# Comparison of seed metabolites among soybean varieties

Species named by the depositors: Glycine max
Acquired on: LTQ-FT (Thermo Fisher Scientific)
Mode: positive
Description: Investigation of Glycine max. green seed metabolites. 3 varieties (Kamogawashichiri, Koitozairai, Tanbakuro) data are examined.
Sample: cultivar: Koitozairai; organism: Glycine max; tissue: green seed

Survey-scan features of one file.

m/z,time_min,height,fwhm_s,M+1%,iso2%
406.176,15.87,1.9e3,10,-,-
786.166,15.87,9.3e2,16,-,-
1140.657,15.91,3.4e3,90,-,-
810.371,15.91,2.1e3,525,-,-
810.441,15.91,1.9e3,374,-,-
773.548,15.91,1.6e3,41,-,-
376.019,15.91,1.5e3,69,-,-
378.016,15.91,1.4e3,18,-,-
266.233,15.91,1.4e3,32,-,-
381.036,15.91,1.2e3,175,-,-
810.396,15.91,1.0e3,19,-,-
380.023,15.91,8.3e2,52,-,-
405.175,15.95,2.6e3,16,31,-
1123.677,15.95,2.0e3,63,61,-
810.461,15.95,1.5e3,377,45,-
294.264,15.95,8.9e2,116,-,-
198.186,15.95,8.7e2,41,-,-
422.202,16.00,3.8e3,11,-,-
387.177,16.00,1.9e3,13,-,-
352.139,16.00,1.9e3,11,-,-
469.355,16.00,1.6e3,18,-,-
387.165,16.00,1.5e3,13,-,-
810.326,16.00,1.0e3,303,-,-
1118.690,16.05,2.0e3,120,-,-
1102.749,16.05,1.6e3,43,-,-
1118.813,16.05,1.3e3,118,-,-
379.039,16.18,2.4e3,86,-,-
609.266,16.18,2.1e3,26,-,-
102.548,16.21,5.3e3,8,-,-
445.207,16.21,3.0e3,21,-,-
324.649,16.24,4.3e3,6,-,-
325.143,16.24,4.2e3,8,-,-
411.250,16.24,3.6e3,10,-,-
324.628,16.24,2.8e3,8,-,-
811.920,16.24,1.9e3,155,-,-
409.171,16.27,6.4e3,10,-,-
649.355,16.27,5.6e3,8,-,-
246.119,16.27,5.5e3,8,-,-
246.116,16.27,5.3e3,10,-,-
246.118,16.27,4.9e3,8,-,-
102.549,16.27,4.8e3,10,-,-
206.102,16.27,4.8e3,11,-,-
378.038,16.27,4.5e3,15,-,-
246.128,16.27,3.9e3,6,-,-
102.548,16.27,3.8e3,13,-,-
102.549,16.27,3.3e3,11,-,-
609.227,16.27,2.6e3,15,-,-
1101.784,16.27,2.6e3,28,-,-
102.547,16.27,1.7e3,15,-,-
102.547,16.27,1.4e3,15,-,-
206.095,16.31,1.8e3,20,-,-
625.225,16.35,4.6e3,15,-,-
609.295,16.35,2.9e3,842,-,-
561.173,16.39,5.1e3,9,-,-
773.550,16.42,1.3e3,18,-,-
1102.749,16.47,1.2e3,86,-,-
568.285,16.51,1.8e3,11,-,-
357.081,16.51,1.4e3,11,-,-
1102.788,16.51,1.3e3,31,-,-
236.184,16.51,1.2e3,18,-,-
378.016,16.56,1.6e3,23,-,-
626.280,16.56,1.2e3,93,-,-
610.234,16.56,9.3e2,29,-,-
433.134,16.60,2.9e3,11,-,-
551.854,16.60,1.4e3,34,-,-
773.149,16.60,1.0e3,16,-,-
565.200,16.64,4.9e3,13,-,-
565.162,16.64,4.2e3,13,-,-
566.192,16.64,1.9e3,13,-,-
784.954,16.64,1.3e3,34,-,-
784.551,16.64,1.3e3,18,-,-
452.155,16.73,2.2e3,10,-,-
374.108,16.73,1.3e3,19,-,-
1494.533,16.73,9.7e2,26,-,-
235.176,16.77,1.4e3,38,-,-
965.358,16.77,1.3e3,13,-,-
810.392,16.77,9.4e2,35,-,-
357.082,16.81,2.2e3,18,-,-
464.140,16.86,7.0e3,13,-,-
464.126,16.86,1.1e3,16,-,-
377.041,16.91,1.2e3,46,-,-
981.190,16.91,1.1e3,13,-,-
1119.780,16.91,1.0e3,34,-,-
741.236,16.95,2.3e3,10,-,-
382.029,16.95,9.9e2,33,-,-
810.828,16.95,9.8e2,72,90,-
612.209,16.95,9.7e2,41,-,-
324.207,16.95,9.7e2,78,-,-
295.117,16.99,6.6e3,12,-,-
295.120,16.99,5.7e3,12,32,-
147.563,16.99,2.3e3,9,-,-
773.349,16.99,1.3e3,39,-,-
810.897,16.99,1.3e3,30,-,-
380.042,16.99,1.2e3,41,-,-
1140.657,17.03,3.6e3,67,-,-
570.325,17.03,2.0e3,9,-,-
295.115,17.03,1.6e3,10,-,-
810.461,17.03,1.4e3,91,42,-
295.113,17.03,1.1e3,10,-,-
681.250,17.07,3.6e3,9,-,-
